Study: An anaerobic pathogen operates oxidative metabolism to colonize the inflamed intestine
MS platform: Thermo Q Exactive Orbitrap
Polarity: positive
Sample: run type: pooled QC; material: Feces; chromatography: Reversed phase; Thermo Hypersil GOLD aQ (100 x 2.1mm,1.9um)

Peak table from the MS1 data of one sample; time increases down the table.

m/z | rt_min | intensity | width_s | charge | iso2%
90.5262 | 0.02 | 7.3e5 | 1 | - | -
158.9614 | 0.03 | 6.1e5 | 3 | - | -
134.0812 | 0.03 | 8.4e5 | 1 | - | -
90.5262 | 0.03 | 7.2e5 | 2 | - | -
141.9587 | 0.04 | 1.3e6 | 1 | - | -
89.5071 | 0.05 | 3.7e5 | 1 | - | -
90.5262 | 0.06 | 7.1e5 | 1 | - | -
99.0555 | 0.06 | 4.8e5 | 2 | - | -
141.9587 | 0.07 | 1.3e6 | 1 | - | -
83.0609 | 0.07 | 4.8e5 | 2 | 1 | -
82.5376 | 0.07 | 3.7e5 | 2 | - | -
141.9587 | 0.08 | 1.4e6 | 2 | - | -
89.5071 | 0.08 | 4.1e5 | 3 | - | -
113.9637 | 0.08 | 1.3e6 | 8 | - | -
134.0812 | 0.09 | 8.1e5 | 2 | - | -
90.5262 | 0.10 | 7.2e5 | 1 | - | -
158.9614 | 0.10 | 7.7e5 | 9 | - | -
83.0609 | 0.10 | 4.8e5 | 1 | 1 | -
141.9587 | 0.12 | 1.2e6 | 1 | - | -
82.5376 | 0.12 | 3.9e5 | 3 | - | -
134.0812 | 0.13 | 8.4e5 | 4 | - | -
83.0609 | 0.13 | 5.1e5 | 3 | - | -
89.5071 | 0.13 | 4.8e5 | 5 | - | -
257.2475 | 0.13 | 4.1e5 | 1 | 1 | -
285.2788 | 0.13 | 3.6e5 | 1 | 1 | -
90.5262 | 0.14 | 6.8e5 | 3 | - | -
99.0555 | 0.14 | 4.4e5 | 2 | - | -
141.9587 | 0.14 | 1.3e6 | 2 | - | -
82.5376 | 0.15 | 3.6e5 | 1 | - | -
82.5376 | 0.17 | 3.6e5 | 2 | - | -
141.9587 | 0.17 | 1.3e6 | 2 | - | -
99.0555 | 0.18 | 4.6e5 | 8 | - | -
90.5262 | 0.18 | 7.3e5 | 1 | - | -
106.0863 | 0.19 | 9.6e5 | 6 | - | -
90.5262 | 0.20 | 7.5e5 | 1 | - | -
141.9587 | 0.21 | 1.3e6 | 1 | - | -
134.0812 | 0.21 | 8.2e5 | 1 | - | -
141.9587 | 0.22 | 1.3e6 | 2 | - | -
82.5376 | 0.23 | 3.6e5 | 3 | - | -
158.9614 | 0.24 | 6.2e5 | 5 | - | -
83.0609 | 0.24 | 5.1e5 | 1 | 1 | -
82.5376 | 0.25 | 3.7e5 | 1 | - | -
141.9587 | 0.25 | 1.3e6 | 2 | - | -
125.9863 | 0.25 | 4.0e5 | 28 | - | -
90.5262 | 0.26 | 7.5e5 | 1 | - | -
83.0609 | 0.29 | 4.7e5 | 0 | - | -
134.0812 | 0.29 | 8.6e5 | 4 | - | -
106.0863 | 0.29 | 9.4e5 | 2 | - | -
82.5376 | 0.29 | 3.6e5 | 2 | - | -
141.9587 | 0.30 | 1.3e6 | 1 | - | -
134.0812 | 0.30 | 8.5e5 | 2 | - | -
83.0609 | 0.30 | 5.1e5 | 4 | - | -
99.0555 | 0.30 | 4.4e5 | 2 | - | -
76.0395 | 0.30 | 4.5e5 | 12 | 1 | -
90.5262 | 0.30 | 7.2e5 | 2 | - | -
141.9587 | 0.31 | 1.3e6 | 1 | - | -
83.0609 | 0.31 | 5.0e5 | 0 | 1 | -
83.0609 | 0.32 | 4.6e5 | 1 | - | -
99.0554 | 0.33 | 4.1e5 | 1 | - | -
82.5376 | 0.33 | 3.7e5 | 2 | - | -
83.0609 | 0.34 | 4.5e5 | 1 | - | -
141.9587 | 0.34 | 1.3e6 | 1 | - | -
99.0555 | 0.34 | 4.1e5 | 2 | - | -
106.0863 | 0.35 | 9.3e5 | 4 | - | -
134.0812 | 0.35 | 8.8e5 | 3 | - | -
158.9614 | 0.35 | 6.1e5 | 13 | - | -
106.0863 | 0.36 | 8.8e5 | 1 | - | -
141.9587 | 0.36 | 1.2e6 | 1 | - | -
99.0555 | 0.36 | 4.3e5 | 1 | - | -
76.0395 | 0.36 | 4.1e5 | 1 | 1 | -
90.5262 | 0.36 | 7.1e5 | 1 | - | -
82.5376 | 0.36 | 3.7e5 | 1 | - | -
98.5122 | 0.36 | 1.7e6 | 37 | - | -
83.0609 | 0.36 | 4.9e5 | 2 | 1 | -
141.9588 | 0.38 | 1.2e6 | 1 | 1 | -
90.5262 | 0.38 | 7.4e5 | 2 | - | -
99.0555 | 0.39 | 4.7e5 | 3 | - | -
82.5376 | 0.39 | 3.6e5 | 2 | - | -
141.9587 | 0.39 | 1.2e6 | 1 | - | -
83.0609 | 0.40 | 4.9e5 | 2 | - | -
89.5071 | 0.40 | 4.8e5 | 11 | - | -
90.5262 | 0.40 | 6.4e5 | 1 | - | -
90.5262 | 0.42 | 7.2e5 | 1 | - | -
89.5071 | 0.42 | 4.9e5 | 3 | - | -
82.5376 | 0.43 | 3.8e5 | 1 | - | -
134.0812 | 0.43 | 8.3e5 | 3 | - | -
90.5262 | 0.46 | 7.0e5 | 1 | - | -
83.0609 | 0.46 | 4.6e5 | 1 | - | -
83.0609 | 0.47 | 5.0e5 | 2 | 1 | -
89.5071 | 0.48 | 4.9e5 | 2 | - | -
139.9822 | 0.49 | 3.4e5 | 1 | - | -
89.5071 | 0.49 | 3.5e5 | 1 | - | -
82.5376 | 0.50 | 4.2e5 | 5 | - | -
134.0812 | 0.51 | 8.8e5 | 5 | 1 | -
99.0555 | 0.51 | 4.5e5 | 6 | - | -
141.9587 | 0.51 | 1.2e6 | 1 | - | -
83.0609 | 0.51 | 4.6e5 | 1 | - | -
90.5262 | 0.52 | 6.9e5 | 2 | - | -
83.0609 | 0.53 | 4.9e5 | 2 | - | -
285.2787 | 0.53 | 3.5e5 | 1 | 1 | -
134.0812 | 0.53 | 8.4e5 | 2 | - | -
99.0555 | 0.53 | 4.5e5 | 1 | - | -
141.9587 | 0.54 | 1.2e6 | 1 | - | -
90.5262 | 0.55 | 6.9e5 | 1 | - | -
141.9587 | 0.55 | 1.2e6 | 1 | - | -
99.0555 | 0.55 | 4.6e5 | 1 | - | -
139.9822 | 0.56 | 3.8e5 | 7 | - | -
141.9587 | 0.56 | 1.3e6 | 1 | - | -
90.5262 | 0.57 | 7.0e5 | 1 | - | -
83.0609 | 0.57 | 4.8e5 | 2 | 1 | -
76.0394 | 0.57 | 4.1e5 | 3 | - | -
82.5376 | 0.57 | 3.7e5 | 2 | - | -
134.0812 | 0.57 | 8.1e5 | 4 | - | -
90.5262 | 0.58 | 7.4e5 | 1 | - | -
141.9587 | 0.59 | 1.2e6 | 2 | - | -
83.0609 | 0.59 | 5.2e5 | 2 | - | -
90.5262 | 0.60 | 6.8e5 | 1 | - | -
99.0555 | 0.62 | 4.3e5 | 4 | - | -
82.5376 | 0.62 | 3.6e5 | 1 | - | -
89.5071 | 0.63 | 5.1e5 | 8 | - | -
141.9587 | 0.64 | 1.3e6 | 2 | - | -
113.9637 | 0.64 | 1.2e6 | 6 | - | -
134.0812 | 0.64 | 8.4e5 | 3 | - | -
139.9822 | 0.64 | 4.0e5 | 3 | - | -
83.0609 | 0.64 | 4.9e5 | 1 | - | -
90.5262 | 0.64 | 6.6e5 | 1 | - | -
76.0394 | 0.65 | 4.0e5 | 5 | - | -
141.9587 | 0.65 | 1.2e6 | 1 | - | -
83.0609 | 0.66 | 4.9e5 | 1 | 1 | -
90.5262 | 0.66 | 7.7e5 | 2 | - | -
83.0609 | 0.67 | 4.5e5 | 1 | - | -
99.0554 | 0.67 | 4.0e5 | 1 | - | -
82.5376 | 0.68 | 4.0e5 | 5 | - | -
99.0555 | 0.69 | 4.1e5 | 1 | - | -
83.0609 | 0.69 | 5.2e5 | 2 | 1 | -
90.5262 | 0.69 | 7.3e5 | 1 | - | -
134.0812 | 0.72 | 8.6e5 | 4 | 1 | -
162.9982 | 0.72 | 4.4e5 | 39 | - | -
106.0863 | 0.72 | 1.0e6 | 26 | - | -
99.0555 | 0.75 | 4.3e5 | 11 | - | -
90.5262 | 0.75 | 7.4e5 | 1 | - | -
90.5262 | 0.77 | 6.3e5 | 1 | - | -
139.9822 | 0.77 | 3.6e5 | 12 | - | -
134.0812 | 0.78 | 8.1e5 | 9 | - | -
90.5262 | 0.78 | 6.6e5 | 1 | - | -
90.5261 | 0.79 | 8.3e5 | 6 | - | -
129.1385 | 0.79 | 5.8e5 | 1 | - | -
83.0609 | 0.81 | 5.0e5 | 6 | 1 | -
263.6583 | 0.83 | 5.6e5 | 6 | - | -
176.1081 | 0.83 | 5.5e5 | 6 | 3 | -
289.4873 | 0.83 | 5.1e5 | 5 | - | -
275.2077 | 0.84 | 9.8e5 | 9 | - | -
180.7800 | 0.84 | 7.7e5 | 7 | - | -
270.6661 | 0.84 | 7.6e5 | 7 | 2 | -
83.0608 | 0.84 | 5.1e5 | 8 | 1 | -
303.2137 | 0.84 | 4.2e5 | 8 | - | -
310.1918 | 0.84 | 3.5e5 | 6 | - | -
308.2178 | 0.87 | 1.2e6 | 5 | - | -
173.6261 | 0.87 | 1.0e6 | 8 | - | -
202.1914 | 0.87 | 7.0e5 | 7 | - | -
160.1809 | 0.87 | 6.5e5 | 6 | - | -
187.6292 | 0.87 | 6.3e5 | 7 | - | -
166.6184 | 0.87 | 5.1e5 | 7 | - | -
181.6235 | 0.87 | 4.3e5 | 6 | - | -
152.1106 | 0.88 | 2.6e6 | 8 | 2 | -
138.1076 | 0.88 | 2.4e6 | 8 | - | -
112.1119 | 0.88 | 2.2e6 | 7 | - | -
168.0254 | 0.88 | 2.1e6 | 6 | - | -
72.0808 | 0.88 | 1.8e6 | 7 | - | -
195.6211 | 0.88 | 1.3e6 | 7 | - | -
171.1002 | 0.88 | 1.2e6 | 7 | - | -
89.5071 | 0.88 | 1.1e6 | 9 | - | -
259.2127 | 0.88 | 8.8e5 | 8 | - | -
145.0094 | 0.88 | 8.3e5 | 6 | - | -
282.0056 | 0.88 | 7.9e5 | 4 | - | -
126.9988 | 0.88 | 7.4e5 | 4 | - | -
186.6340 | 0.88 | 7.3e5 | 8 | - | -
178.1081 | 0.88 | 7.0e5 | 7 | - | -
171.9917 | 0.88 | 6.2e5 | 5 | - | -
147.1624 | 0.88 | 6.0e5 | 5 | - | -
142.9765 | 0.88 | 5.8e5 | 6 | - | -
215.1265 | 0.88 | 5.6e5 | 6 | - | -
187.6417 | 0.88 | 5.5e5 | 7 | - | -
258.9895 | 0.88 | 5.2e5 | 4 | - | -
210.1341 | 0.88 | 4.9e5 | 6 | - | -
184.0030 | 0.88 | 4.7e5 | 5 | - | -
252.6423 | 0.88 | 4.1e5 | 5 | - | -
130.0961 | 0.88 | 4.0e5 | 8 | - | -
138.6092 | 0.88 | 4.0e5 | 7 | - | -
284.1715 | 0.88 | 4.0e5 | 8 | - | -
195.6262 | 0.88 | 3.4e5 | 7 | - | -
192.1181 | 0.88 | 3.1e5 | 5 | - | -
218.9836 | 0.90 | 2.3e6 | 6 | 1 | -
142.5896 | 0.90 | 2.0e6 | 6 | - | -
129.5943 | 0.90 | 1.8e6 | 7 | - | -
97.9915 | 0.90 | 1.2e6 | 6 | - | -
228.6137 | 0.90 | 1.2e6 | 7 | - | -
100.5100 | 0.90 | 1.2e6 | 6 | - | -
118.0348 | 0.90 | 1.0e6 | 6 | - | -
130.5219 | 0.90 | 9.5e5 | 4 | - | -
188.6314 | 0.90 | 8.5e5 | 5 | - | -
143.9590 | 0.90 | 8.5e5 | 6 | - | -
143.5974 | 0.90 | 8.2e5 | 6 | - | -
398.9056 | 0.90 | 8.1e5 | 4 | - | -
103.0504 | 0.90 | 7.9e5 | 6 | - | -
309.9743 | 0.90 | 7.5e5 | 6 | - | -
337.9691 | 0.90 | 7.5e5 | 6 | - | -
80.0347 | 0.90 | 7.3e5 | 6 | - | -
202.6342 | 0.90 | 7.2e5 | 6 | - | -
304.9596 | 0.90 | 7.0e5 | 4 | - | -
129.9792 | 0.90 | 6.8e5 | 6 | - | -
86.0968 | 0.90 | 6.5e5 | 5 | - | -
83.5175 | 0.90 | 6.2e5 | 6 | - | -
218.1863 | 0.90 | 6.0e5 | 8 | - | -
328.8976 | 0.90 | 5.5e5 | 4 | - | -
202.1368 | 0.90 | 5.3e5 | 5 | - | -
117.9974 | 0.90 | 5.1e5 | 6 | - | -
424.9555 | 0.90 | 4.7e5 | 6 | - | -
355.9442 | 0.90 | 4.4e5 | 4 | - | -
260.0100 | 0.90 | 4.3e5 | 4 | - | -
311.9719 | 0.90 | 4.2e5 | 6 | - | -
216.6318 | 0.90 | 4.1e5 | 8 | - | -
270.9453 | 0.90 | 4.1e5 | 4 | - | -
139.9879 | 0.90 | 3.5e5 | 6 | - | -
287.9591 | 0.90 | 3.4e5 | 4 | - | -
264.1322 | 0.90 | 3.0e5 | 4 | - | -
86.9930 | 0.91 | 2.5e6 | 6 | - | -
146.0299 | 0.91 | 2.5e6 | 6 | - | -
102.9703 | 0.91 | 2.4e6 | 6 | - | -
200.9730 | 0.91 | 2.3e6 | 6 | - | -
141.9587 | 0.91 | 2.1e6 | 12 | - | -
139.5273 | 0.91 | 2.1e6 | 6 | - | -
156.5927 | 0.91 | 1.7e6 | 7 | - | -
91.0062 | 0.91 | 1.6e6 | 6 | - | -
280.9930 | 0.91 | 1.5e6 | 6 | - | -
124.0411 | 0.91 | 1.4e6 | 6 | - | -
182.9624 | 0.91 | 1.3e6 | 6 | - | -
214.9175 | 0.91 | 1.2e6 | 6 | - | -
206.6188 | 0.91 | 1.2e6 | 7 | - | -
153.9484 | 0.91 | 1.2e6 | 6 | - | -
112.9666 | 0.91 | 1.2e6 | 6 | - | -
353.9467 | 0.91 | 1.2e6 | 6 | - | -
92.0429 | 0.91 | 1.2e6 | 4 | - | -
88.0235 | 0.91 | 1.1e6 | 5 | - | -
89.0086 | 0.91 | 1.1e6 | 6 | - | -
263.9331 | 0.91 | 1.1e6 | 4 | - | -
75.0324 | 0.91 | 1.0e6 | 6 | - | -
91.0144 | 0.91 | 1.0e6 | 4 | - | -
89.5452 | 0.91 | 9.9e5 | 6 | - | -
102.5709 | 0.91 | 9.5e5 | 5 | - | -
268.9478 | 0.91 | 9.5e5 | 6 | - | -
423.9544 | 0.91 | 9.3e5 | 4 | - | -
127.0027 | 0.91 | 9.3e5 | 4 | - | -
111.5190 | 0.91 | 9.2e5 | 6 | - | -
70.5143 | 0.91 | 9.1e5 | 6 | - | -
202.6287 | 0.91 | 8.9e5 | 7 | - | -
138.0894 | 0.91 | 8.8e5 | 4 | - | -
166.1137 | 0.91 | 8.6e5 | 7 | - | -
258.9370 | 0.91 | 8.5e5 | 4 | - | -
140.5260 | 0.91 | 8.2e5 | 4 | - | -
88.9529 | 0.91 | 7.8e5 | 4 | - | -
181.9882 | 0.91 | 7.2e5 | 6 | - | -
255.9384 | 0.91 | 7.0e5 | 4 | - | -
89.1077 | 0.91 | 6.9e5 | 7 | - | -
72.0090 | 0.91 | 6.9e5 | 4 | - | -
201.9742 | 0.91 | 6.8e5 | 6 | - | -
256.9566 | 0.91 | 6.6e5 | 4 | - | -
286.9583 | 0.91 | 6.5e5 | 4 | - | -
425.9524 | 0.91 | 6.3e5 | 4 | - | -
312.9201 | 0.91 | 6.0e5 | 6 | - | -
439.9317 | 0.91 | 5.9e5 | 4 | - | -
202.9706 | 0.91 | 5.4e5 | 3 | - | -
195.1291 | 0.91 | 5.3e5 | 6 | - | -
276.9476 | 0.91 | 5.1e5 | 4 | - | -
369.9244 | 0.91 | 5.0e5 | 5 | - | -
145.9545 | 0.91 | 4.8e5 | 4 | - | -
234.9612 | 0.91 | 4.7e5 | 3 | - | -
95.5458 | 0.91 | 4.7e5 | 6 | - | -
165.0509 | 0.91 | 4.6e5 | 6 | - | -
138.1027 | 0.91 | 4.6e5 | 7 | - | -
147.5160 | 0.91 | 4.5e5 | 6 | - | -
207.1109 | 0.91 | 4.5e5 | 7 | - | -
87.9939 | 0.91 | 4.3e5 | 4 | - | -
218.9482 | 0.91 | 4.1e5 | 4 | - | -
97.9689 | 0.91 | 4.1e5 | 7 | - | -
71.5307 | 0.91 | 4.0e5 | 4 | - | -
200.6371 | 0.91 | 3.5e5 | 5 | - | -
114.0036 | 0.91 | 3.3e5 | 4 | - | -
94.5470 | 0.93 | 2.7e6 | 6 | - | -
91.0279 | 0.93 | 2.6e6 | 6 | - | -
184.9856 | 0.93 | 2.6e6 | 6 | - | -
257.9770 | 0.93 | 2.5e6 | 6 | - | -
248.1604 | 0.93 | 2.2e6 | 5 | - | -
116.9619 | 0.93 | 2.0e6 | 6 | - | -
261.1557 | 0.93 | 1.9e6 | 6 | - | -
190.9793 | 0.93 | 1.8e6 | 6 | - | -
151.9497 | 0.93 | 1.7e6 | 6 | - | -
115.9640 | 0.93 | 1.7e6 | 6 | - | -
113.9636 | 0.93 | 1.7e6 | 13 | - | -
92.5414 | 0.93 | 1.6e6 | 6 | - | -
299.9637 | 0.93 | 1.5e6 | 6 | - | -
72.0279 | 0.93 | 1.5e6 | 6 | - | -
109.5785 | 0.93 | 1.5e6 | 4 | - | -
140.9617 | 0.93 | 1.4e6 | 6 | - | -
199.6110 | 0.93 | 1.3e6 | 7 | - | -
124.0869 | 0.93 | 1.2e6 | 8 | - | -
117.5759 | 0.93 | 1.1e6 | 4 | - | -
71.5295 | 0.93 | 1.1e6 | 6 | - | -
126.9896 | 0.93 | 1.1e6 | 6 | - | -
129.5761 | 0.93 | 1.1e6 | 5 | - | -
98.0137 | 0.93 | 1.1e6 | 6 | - | -
100.9671 | 0.93 | 1.1e6 | 6 | - | -
92.5226 | 0.93 | 1.1e6 | 6 | - | -
186.9810 | 0.93 | 1.0e6 | 6 | - | -
192.9762 | 0.93 | 1.0e6 | 6 | - | -
301.1505 | 0.93 | 9.6e5 | 6 | - | -
283.0260 | 0.93 | 9.5e5 | 6 | - | -
105.0032 | 0.93 | 9.2e5 | 6 | - | -
185.0234 | 0.93 | 8.1e5 | 6 | - | -
255.9442 | 0.93 | 8.0e5 | 5 | - | -
194.9751 | 0.93 | 7.9e5 | 6 | - | -
262.1510 | 0.93 | 7.6e5 | 4 | - | -
79.5198 | 0.93 | 7.3e5 | 3 | - | -
156.0142 | 0.93 | 7.2e5 | 6 | - | -
162.9675 | 0.93 | 7.1e5 | 6 | - | -
181.6054 | 0.93 | 7.1e5 | 4 | - | -
117.9594 | 0.93 | 6.9e5 | 6 | - | -
140.0279 | 0.93 | 6.2e5 | 4 | - | -
124.5839 | 0.93 | 6.0e5 | 5 | - | -
73.0278 | 0.93 | 5.8e5 | 9 | - | -
258.1447 | 0.93 | 5.8e5 | 5 | - | -
265.9300 | 0.93 | 5.8e5 | 4 | - | -
154.0975 | 0.93 | 5.4e5 | 6 | - | -
170.0663 | 0.93 | 5.2e5 | 6 | - | -
88.9906 | 0.93 | 5.1e5 | 6 | - | -
213.6084 | 0.93 | 5.0e5 | 6 | - | -
124.0243 | 0.93 | 4.8e5 | 6 | - | -
200.1029 | 0.93 | 4.6e5 | 7 | - | -
400.9384 | 0.93 | 4.5e5 | 3 | - | -
257.1243 | 0.93 | 4.5e5 | 7 | - | -
153.0945 | 0.93 | 4.3e5 | 4 | - | -
382.9277 | 0.93 | 4.0e5 | 4 | - | -
267.9285 | 0.93 | 3.9e5 | 5 | - | -
330.9305 | 0.93 | 3.9e5 | 3 | - | -
103.1231 | 0.93 | 3.9e5 | 5 | - | -
291.1660 | 0.93 | 3.4e5 | 4 | - | -
231.1397 | 0.93 | 3.1e5 | 7 | - | -
133.0972 | 0.94 | 2.6e6 | 4 | - | -
232.1405 | 0.94 | 1.9e6 | 4 | - | -
275.1713 | 0.94 | 1.8e6 | 5 | - | -
163.1077 | 0.94 | 1.5e6 | 4 | - | -
116.0706 | 0.94 | 1.5e6 | 6 | - | -
238.1548 | 0.94 | 1.2e6 | 7 | - | -
471.2180 | 0.94 | 9.1e5 | 4 | - | -
129.1022 | 0.94 | 8.4e5 | 6 | - | -
251.1601 | 0.94 | 8.2e5 | 7 | - | -
265.1758 | 0.94 | 7.4e5 | 5 | - | -
231.0653 | 0.94 | 7.1e5 | 4 | - | -
116.9718 | 0.94 | 5.3e5 | 6 | - | -
243.1087 | 0.94 | 4.9e5 | 4 | - | -
131.0815 | 0.94 | 3.3e5 | 5 | - | -
131.1292 | 0.96 | 1.5e6 | 7 | - | -
189.1712 | 0.96 | 7.5e5 | 7 | - | -
234.1812 | 0.96 | 7.1e5 | 7 | - | -
163.1441 | 0.96 | 3.8e5 | 6 | - | -
161.1285 | 0.98 | 1.2e6 | 7 | - | -
82.0269 | 0.98 | 8.9e5 | 6 | - | -
174.1603 | 0.98 | 6.2e5 | 7 | - | -
331.1475 | 0.98 | 5.2e5 | 4 | - | -
498.9012 | 1.00 | 2.7e6 | 4 | - | -
190.9121 | 1.00 | 2.3e6 | 4 | - | -
530.8493 | 1.00 | 2.3e6 | 4 | - | -
207.0508 | 1.00 | 2.1e6 | 4 | - | -
235.0569 | 1.00 | 1.9e6 | 4 | - | -
244.9237 | 1.00 | 1.8e6 | 4 | - | -
287.0703 | 1.00 | 9.7e5 | 4 | - | -
185.0688 | 1.00 | 8.6e5 | 4 | - | -
355.0580 | 1.00 | 7.8e5 | 4 | - | -
178.0588 | 1.00 | 6.6e5 | 4 | - | -
215.1504 | 1.00 | 5.0e5 | 5 | - | -
290.2075 | 1.00 | 4.2e5 | 4 | - | -
266.1599 | 1.01 | 2.2e6 | 4 | - | -
288.2283 | 1.01 | 2.1e6 | 4 | - | -
274.8733 | 1.01 | 1.8e6 | 3 | - | -
357.2496 | 1.01 | 1.8e6 | 5 | - | -
218.0427 | 1.01 | 1.5e6 | 3 | - | -
260.1969 | 1.01 | 1.2e6 | 4 | - | -
268.1638 | 1.01 | 7.4e5 | 7 | - | -
187.1443 | 1.01 | 6.6e5 | 4 | - | -
171.1493 | 1.01 | 6.1e5 | 7 | - | -
341.1432 | 1.01 | 5.4e5 | 5 | - | -
284.1364 | 1.01 | 4.8e5 | 5 | - | -
272.1970 | 1.01 | 3.8e5 | 4 | - | -
705.1848 | 1.03 | 2.6e6 | 4 | 1 | -
455.1162 | 1.03 | 2.2e6 | 3 | - | -
156.0268 | 1.03 | 1.3e6 | 3 | - | -
76.0395 | 1.04 | 2.8e6 | 4 | - | -
175.0578 | 1.04 | 1.9e6 | 2 | - | -
146.0813 | 1.04 | 1.7e6 | 8 | - | -
233.0634 | 1.04 | 1.7e6 | 3 | - | -
